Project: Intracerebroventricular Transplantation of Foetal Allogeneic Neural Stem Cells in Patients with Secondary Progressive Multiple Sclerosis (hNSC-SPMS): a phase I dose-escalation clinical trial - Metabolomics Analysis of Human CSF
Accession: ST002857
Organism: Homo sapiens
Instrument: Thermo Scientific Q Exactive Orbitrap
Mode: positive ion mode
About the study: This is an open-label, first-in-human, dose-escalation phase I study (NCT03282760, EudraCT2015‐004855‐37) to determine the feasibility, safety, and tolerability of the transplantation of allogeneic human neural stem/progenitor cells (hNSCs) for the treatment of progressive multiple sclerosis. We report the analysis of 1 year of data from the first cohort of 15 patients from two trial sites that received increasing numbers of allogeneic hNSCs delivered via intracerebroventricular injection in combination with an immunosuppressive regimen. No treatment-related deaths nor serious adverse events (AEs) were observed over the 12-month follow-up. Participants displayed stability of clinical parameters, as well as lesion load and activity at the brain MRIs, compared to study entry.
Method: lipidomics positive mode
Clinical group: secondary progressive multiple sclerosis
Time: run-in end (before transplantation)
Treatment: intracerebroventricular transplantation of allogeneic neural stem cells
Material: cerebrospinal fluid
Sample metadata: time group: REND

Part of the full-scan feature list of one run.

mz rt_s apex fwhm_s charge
448.9788 217 8.9e4 50 -
423.2143 217 8.4e4 123 -
300.9465 217 8.2e4 50 -
530.9822 217 8.1e4 53 -
546.9561 217 7.3e4 46 -
464.9529 217 6.7e4 46 -
515.0082 217 6.0e4 52 -
768.7074 217 5.1e4 7 1
612.9851 217 4.0e4 48 -
562.9299 217 3.8e4 48 -
628.9591 217 3.2e4 46 -
480.9268 217 2.9e4 33 -
694.9881 217 2.6e4 51 -
316.9206 217 2.6e4 50 -
453.2251 217 2.4e4 74 -
382.9497 217 2.3e4 43 -
710.9619 217 2.2e4 43 -
644.9328 217 2.0e4 30 -
311.3140 217 1.9e4 73 -
679.0145 217 1.8e4 36 -
493.1011 217 1.7e4 79 -
613.1649 217 1.5e4 43 -
381.1674 218 1.6e5 79 -
284.9725 218 1.6e5 98 -
202.9695 218 5.1e4 48 -
782.7232 218 4.6e4 7 -
804.7112 218 4.2e4 18 1
471.2146 218 4.1e4 64 -
218.9435 218 3.5e4 31 -
964.7388 218 3.3e4 12 1
156.0423 218 2.5e4 22 -
457.1368 218 2.0e4 31 -
457.1992 218 1.9e4 65 -
351.0016 218 1.7e4 46 -
559.1318 218 1.2e4 13 -
769.6742 219 1.3e5 16 1
796.7389 219 7.9e4 7 1
810.7547 219 5.6e4 8 1
822.7539 219 3.6e4 10 -
848.7698 219 3.1e4 10 -
366.9758 219 2.9e4 52 -
447.0998 219 1.4e4 46 -
240.2324 219 1.3e4 12 -
489.2252 221 1.0e5 91 -
824.7704 221 9.9e4 7 1
483.2722 221 6.9e4 135 -
850.7852 221 3.5e4 7 -
876.8010 221 3.3e4 10 -
441.1897 221 1.9e4 68 -
792.9644 221 1.7e4 22 -
430.2439 221 1.6e4 23 -
424.3636 221 1.5e4 40 -
142.1228 221 1.4e4 39 -
902.8167 222 3.6e4 8 1
838.7864 222 3.3e4 7 -
161.0961 222 2.9e4 99 -
312.3262 222 2.4e4 104 -
551.5038 222 1.7e4 23 -
220.1696 222 1.6e4 66 -
131.1626 222 1.3e4 44 -
396.1753 222 1.2e4 26 -
198.2047 223 9.0e4 99 -
852.8015 223 4.4e4 7 -
968.7700 223 4.3e4 9 1
382.1709 223 3.9e4 55 -
367.3767 223 1.5e4 66 -
523.0971 223 1.4e4 17 -
286.3017 223 1.4e4 35 -
414.1856 223 1.4e4 35 -
546.4005 223 1.3e4 16 -
372.3193 223 1.2e4 20 -
939.8656 225 3.7e4 17 -
880.8332 225 2.7e4 9 -
531.2725 225 2.3e4 100 -
559.4940 225 2.3e4 56 -
313.1437 225 2.1e4 141 -
794.4469 225 1.8e4 63 -
288.2534 225 1.5e4 66 -
258.2704 225 1.5e4 38 -
858.9942 225 1.3e4 20 -
146.1177 225 1.3e4 18 -
556.4423 225 1.1e4 25 -
135.0806 226 1.1e5 91 -
1082.9630 226 1.6e4 12 -
171.1129 226 1.2e4 16 -
431.2432 227 9.4e4 83 -
972.8993 227 6.1e4 14 1
433.0049 227 5.3e4 64 -
413.2325 227 2.7e4 94 -
415.1524 227 2.5e4 46 -
136.9403 227 2.4e4 38 -
397.1420 227 2.3e4 77 -
379.1308 227 1.9e4 31 -
153.1023 227 1.4e4 29 -
908.8638 227 1.4e4 7 -
186.1490 227 1.3e4 31 -
285.2426 227 1.2e4 14 -
937.8617 229 8.9e4 18 1
574.3168 229 5.2e4 86 1
702.3999 229 3.4e4 73 -
